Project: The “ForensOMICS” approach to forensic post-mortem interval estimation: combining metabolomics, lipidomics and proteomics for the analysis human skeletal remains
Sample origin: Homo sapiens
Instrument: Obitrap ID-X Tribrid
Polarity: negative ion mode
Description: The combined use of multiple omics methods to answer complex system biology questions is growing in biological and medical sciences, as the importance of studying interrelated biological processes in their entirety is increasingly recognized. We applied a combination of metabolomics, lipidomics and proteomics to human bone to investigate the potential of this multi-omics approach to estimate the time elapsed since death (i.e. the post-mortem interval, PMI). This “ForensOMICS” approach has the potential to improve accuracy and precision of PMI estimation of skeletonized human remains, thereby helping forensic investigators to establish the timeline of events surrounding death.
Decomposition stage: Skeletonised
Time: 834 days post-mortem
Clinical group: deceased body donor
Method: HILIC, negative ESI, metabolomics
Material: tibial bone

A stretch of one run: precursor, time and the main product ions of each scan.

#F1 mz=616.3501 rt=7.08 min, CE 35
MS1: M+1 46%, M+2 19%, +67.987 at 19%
- Large: 481.297, 571.347
- Medium: 376.240, 463.285, 480.295
- Small: 89.872, 204.077, 288.290, 375.239, 543.306, 555.315

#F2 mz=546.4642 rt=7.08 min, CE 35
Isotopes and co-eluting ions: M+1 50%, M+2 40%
- Large: 366.847, 482.295, 500.302
- Medium: 103.057, 120.986, 145.843

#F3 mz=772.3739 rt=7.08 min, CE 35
- Large: 462.284, 594.381, 726.478
- Medium: 100.933, 115.920, 158.974, 375.237, 489.323
- Small: 100.936, 104.906, 111.086, 114.073, 117.903, 178.968, 266.070, 449.533, 562.298, 567.350, 589.507, 711.411, 726.550

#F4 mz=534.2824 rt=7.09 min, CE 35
- Large: 191.976, 265.782, 279.259, 295.014, 321.803, 331.007, 486.909

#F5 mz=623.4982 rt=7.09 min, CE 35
- Large: 149.967, 279.866, 335.092, 369.680

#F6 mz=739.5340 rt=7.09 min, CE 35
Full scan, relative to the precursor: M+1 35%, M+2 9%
- Large: 193.911, 221.154, 236.104, 443.883
- Medium: 113.076, 131.981, 140.944, 145.907, 168.865, 169.040, 230.926, 711.748

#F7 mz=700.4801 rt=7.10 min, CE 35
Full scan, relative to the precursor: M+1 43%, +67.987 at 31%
- Large: 112.986
- Medium: 107.134, 112.981, 522.347, 654.442, 700.484
- Small: 90.036, 138.872, 179.102, 191.809, 204.139, 509.400

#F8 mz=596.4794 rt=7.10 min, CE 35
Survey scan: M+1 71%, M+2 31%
- Large: 106.019, 113.881, 120.919, 152.838, 198.176, 317.370, 503.666

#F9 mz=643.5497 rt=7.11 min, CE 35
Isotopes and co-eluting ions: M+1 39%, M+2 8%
- Large: 465.273, 507.319, 597.368
- Medium: 106.990, 124.993, 152.003, 152.011, 161.943, 242.773, 315.756, 464.276, 506.317, 511.910, 592.117

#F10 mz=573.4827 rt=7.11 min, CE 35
- Large: 116.963, 131.108, 164.926, 213.204, 232.912, 308.782, 408.261, 477.484, 527.343, 565.003

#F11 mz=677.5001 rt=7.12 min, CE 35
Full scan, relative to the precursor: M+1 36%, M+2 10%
- Large: 677.500
- Small: 96.959, 101.991, 169.936, 329.832, 348.987, 528.371, 631.314, 631.485

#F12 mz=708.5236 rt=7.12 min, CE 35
- Large: 124.993, 239.249, 251.977, 255.095, 278.153, 301.814, 327.853, 664.514

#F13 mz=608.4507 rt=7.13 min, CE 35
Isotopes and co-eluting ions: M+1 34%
- Large: 79.870, 106.917, 229.908, 437.354, 479.129, 562.232, 601.342

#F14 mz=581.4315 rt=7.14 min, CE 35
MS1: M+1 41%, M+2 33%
- Large: 581.432
- Small: 118.145, 149.176, 223.804, 307.708, 399.025, 523.748, 535.485

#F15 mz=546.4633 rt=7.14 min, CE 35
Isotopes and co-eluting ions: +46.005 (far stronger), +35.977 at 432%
- Large: 482.298, 500.307
- Medium: 179.078, 190.050, 244.743, 274.206, 304.211

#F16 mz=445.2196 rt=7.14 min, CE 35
- Large: 112.985
- Medium: 68.995
- Small: 76.944, 104.953, 157.056, 247.962, 262.962, 293.783, 402.014

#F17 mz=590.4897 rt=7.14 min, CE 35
- Large: 89.031, 112.985, 122.987, 212.824, 251.746, 268.152, 481.213

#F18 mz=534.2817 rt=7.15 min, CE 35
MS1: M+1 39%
- Large: 126.147, 160.115, 210.921, 498.303

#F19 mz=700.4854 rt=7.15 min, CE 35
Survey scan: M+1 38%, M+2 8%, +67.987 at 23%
- Large: 112.986
- Small: 522.347, 654.440, 700.487

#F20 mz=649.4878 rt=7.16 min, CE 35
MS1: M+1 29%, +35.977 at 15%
- Large: 102.956, 603.493, 645.034, 649.493
- Medium: 192.009, 254.806, 270.298, 333.089, 335.844, 437.906, 438.880, 458.218, 470.991

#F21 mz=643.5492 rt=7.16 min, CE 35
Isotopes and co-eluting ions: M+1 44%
- Large: 96.959, 465.272, 597.369
- Medium: 78.959, 89.030, 96.969, 111.913, 149.131, 181.999, 406.414, 421.093, 464.273, 507.319, 557.204

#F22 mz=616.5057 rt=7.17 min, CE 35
- Large: 480.295, 570.345
- Medium: 375.237, 462.284
- Small: 314.070, 361.871, 480.335, 552.335, 554.314

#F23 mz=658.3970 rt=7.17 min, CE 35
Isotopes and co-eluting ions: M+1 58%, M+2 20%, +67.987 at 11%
- Large: 112.985, 481.297, 613.394
- Medium: 376.239, 463.287, 480.295
- Small: 80.982, 158.009, 375.238, 409.203, 595.382, 623.473

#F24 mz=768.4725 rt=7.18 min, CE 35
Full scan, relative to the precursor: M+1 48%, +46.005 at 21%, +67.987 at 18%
- Large: 112.985
- Small: 89.967, 107.007, 120.048, 180.973, 213.008, 232.978, 237.759, 289.704, 292.039, 344.374, 369.134, 449.757, 482.822, 500.724

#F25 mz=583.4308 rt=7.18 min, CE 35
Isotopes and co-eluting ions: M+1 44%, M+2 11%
- Large: 174.955, 583.431
- Medium: 242.942, 310.929, 315.061
- Small: 85.029, 107.060, 146.960, 356.712, 378.917, 405.112, 435.724, 443.740, 447.157, 537.207

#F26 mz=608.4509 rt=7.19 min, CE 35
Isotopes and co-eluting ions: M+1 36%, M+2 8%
- Large: 90.959, 99.897, 171.937, 281.248, 304.041, 320.675, 430.134, 536.418, 562.238, 562.491

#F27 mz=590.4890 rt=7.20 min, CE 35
- Large: 131.141, 145.145, 150.949, 152.146, 296.708, 483.506, 573.885, 590.492

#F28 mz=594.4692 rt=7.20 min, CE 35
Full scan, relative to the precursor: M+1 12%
- Large: 594.470
- Medium: 129.050, 355.374, 533.265, 548.463

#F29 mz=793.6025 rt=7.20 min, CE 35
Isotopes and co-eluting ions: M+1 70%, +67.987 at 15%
- Large: 747.598
- Medium: 518.467, 536.478, 747.397
- Small: 96.052, 100.948, 178.968, 226.155, 304.350, 308.249, 512.400, 515.561, 532.081

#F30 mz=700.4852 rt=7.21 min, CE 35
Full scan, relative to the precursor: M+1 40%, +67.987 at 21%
- Large: 112.986
- Small: 109.009, 393.682, 522.344, 654.443

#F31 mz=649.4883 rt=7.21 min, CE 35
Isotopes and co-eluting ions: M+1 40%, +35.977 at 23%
- Large: 102.956, 603.491
- Medium: 119.075, 194.871, 200.966, 223.242, 224.079, 376.452, 495.357

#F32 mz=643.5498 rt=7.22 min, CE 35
- Large: 96.959, 597.368
- Medium: 96.969, 240.840, 289.146, 419.381, 464.274, 465.272, 507.319, 619.974

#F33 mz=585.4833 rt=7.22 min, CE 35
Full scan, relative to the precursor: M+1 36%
- Large: 139.006
- Medium: 338.057, 464.183, 490.248

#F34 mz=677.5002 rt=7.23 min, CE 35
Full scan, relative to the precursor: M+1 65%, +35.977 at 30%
- Large: 677.501
- Small: 124.882, 139.061, 149.007, 308.716, 347.115, 364.144, 426.445, 539.513

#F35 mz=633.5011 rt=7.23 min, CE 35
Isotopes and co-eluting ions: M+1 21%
- Large: 112.985
- Medium: 79.879, 89.024, 128.064, 203.204, 244.882, 516.453, 525.027, 614.487

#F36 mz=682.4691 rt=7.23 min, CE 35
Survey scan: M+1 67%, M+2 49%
- Large: 100.933, 158.974
- Medium: 115.920
- Small: 107.065, 175.190, 212.758, 226.165, 418.013, 443.309

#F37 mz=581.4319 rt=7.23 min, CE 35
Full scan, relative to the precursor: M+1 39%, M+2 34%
- Large: 581.432
- Small: 80.013, 255.233, 278.702, 381.751, 429.488, 437.782, 463.959

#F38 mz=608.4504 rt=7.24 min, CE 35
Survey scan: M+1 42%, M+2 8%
- Large: 80.959, 101.906, 114.929, 212.803, 282.250, 346.397, 436.061, 467.547, 478.206, 562.490

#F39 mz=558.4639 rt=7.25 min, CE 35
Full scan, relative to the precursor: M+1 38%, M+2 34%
- Large: 73.045, 120.924, 124.990, 153.100, 168.034, 206.112, 212.169, 408.414, 444.110, 462.907, 512.222

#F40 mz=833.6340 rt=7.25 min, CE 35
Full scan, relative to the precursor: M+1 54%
- Large: 788.632
- Medium: 545.486, 563.495
- Small: 116.071, 168.113, 186.124, 203.888, 210.944, 267.988, 269.042, 325.007, 411.260, 412.877, 492.782, 503.878, 531.473, 543.551, 544.481, 549.482, 562.491, 574.086, 593.504, 615.659, 679.729, 787.623

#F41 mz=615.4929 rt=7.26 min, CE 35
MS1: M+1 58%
- Large: 107.015, 165.924, 171.043, 383.758, 419.735, 524.264, 581.859

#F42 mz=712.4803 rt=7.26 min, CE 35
- Large: 100.934, 158.976
- Medium: 93.977, 96.866, 115.921, 174.956, 266.291, 278.864, 304.914, 387.465

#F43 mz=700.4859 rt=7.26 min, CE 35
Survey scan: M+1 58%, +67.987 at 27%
- Large: 112.986
- Medium: 522.344
- Small: 82.995, 85.895, 254.176, 366.848, 395.370, 421.969

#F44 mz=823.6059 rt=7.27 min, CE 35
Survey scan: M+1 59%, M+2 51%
- Large: 787.629, 823.605
- Medium: 544.482, 562.493, 777.533
- Small: 100.140, 116.071, 137.022, 146.833, 168.113, 170.857, 170.916, 186.123, 192.851, 195.849, 298.247, 392.072, 411.259, 489.020, 509.160, 516.417, 592.502, 783.864

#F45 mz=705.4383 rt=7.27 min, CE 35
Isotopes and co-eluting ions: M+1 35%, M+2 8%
- Large: 100.934, 158.976
- Medium: 115.921, 148.948, 267.853, 529.618
- Small: 309.896, 404.244

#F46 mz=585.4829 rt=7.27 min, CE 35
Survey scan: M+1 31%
- Large: 139.007
- Medium: 118.081, 127.988, 149.806, 152.115, 294.197

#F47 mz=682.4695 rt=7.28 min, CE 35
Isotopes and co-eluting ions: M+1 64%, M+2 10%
- Large: 100.933, 115.920, 158.974
- Medium: 540.178
- Small: 90.898, 120.847, 423.140, 437.090

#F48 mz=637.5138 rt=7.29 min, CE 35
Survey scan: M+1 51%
- Large: 112.985
- Medium: 166.166, 342.274, 395.326, 460.511, 552.497

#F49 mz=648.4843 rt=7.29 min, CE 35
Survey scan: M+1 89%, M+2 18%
- Large: 570.450, 602.489
- Medium: 112.985, 155.838, 176.997, 190.146, 327.991, 362.980, 467.425, 480.295, 526.463, 612.394, 648.490

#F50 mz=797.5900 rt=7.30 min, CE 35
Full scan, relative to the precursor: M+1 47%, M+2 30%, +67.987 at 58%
- Large: 754.581
- Medium: 530.011, 574.517, 592.528, 762.617
- Small: 95.065, 99.137, 100.103, 112.985, 121.853, 157.178, 179.802, 192.840, 216.225

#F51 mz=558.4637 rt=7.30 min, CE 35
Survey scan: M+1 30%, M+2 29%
- Large: 88.900, 110.975, 232.129, 330.765, 332.261, 434.301, 451.277, 558.463
